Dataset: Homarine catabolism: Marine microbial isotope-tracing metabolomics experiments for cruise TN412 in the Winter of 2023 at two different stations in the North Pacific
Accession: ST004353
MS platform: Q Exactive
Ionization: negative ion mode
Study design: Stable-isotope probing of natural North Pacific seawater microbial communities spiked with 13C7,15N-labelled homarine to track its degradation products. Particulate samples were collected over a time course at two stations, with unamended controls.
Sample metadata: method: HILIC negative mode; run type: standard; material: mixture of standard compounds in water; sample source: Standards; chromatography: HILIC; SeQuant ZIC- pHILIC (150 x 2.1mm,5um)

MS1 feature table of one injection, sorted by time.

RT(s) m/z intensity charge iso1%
301 199.170 5.1e4 - -
302 61.005 6.2e4 - -
302 347.886 6.0e4 - -
303 110.071 7.4e4 - -
303 160.070 6.8e4 - -
303 96.032 5.8e4 - -
303 80.024 5.3e4 - -
303 105.032 5.3e4 - -
303 115.003 4.5e4 - -
303 92.013 4.4e4 - -
305 170.996 4.7e4 - -
306 103.028 6.6e4 - -
306 119.043 5.8e4 - -
306 211.912 5.7e4 - -
306 195.067 5.0e4 - -
306 63.991 4.8e4 - -
307 61.115 1.7e5 - -
307 215.105 7.1e4 - -
307 179.093 6.8e4 - -
307 187.098 6.7e4 - -
307 123.030 5.8e4 - -
307 82.048 5.3e4 - -
307 376.123 5.2e4 - -
308 136.948 5.1e4 - -
308 240.089 4.4e4 - -
309 103.028 6.9e4 - -
309 114.935 6.0e4 - -
309 312.011 4.8e4 - -
311 367.882 5.6e4 - -
312 252.100 8.1e4 - -
312 215.094 7.8e4 - -
313 90.970 5.1e4 - -
314 226.073 8.0e4 - -
314 107.060 7.6e4 - -
314 192.089 6.7e4 - -
314 149.071 6.3e4 - -
314 177.041 6.1e4 - -
314 114.935 6.0e4 - -
314 126.066 5.4e4 - -
315 201.089 1.5e5 - -
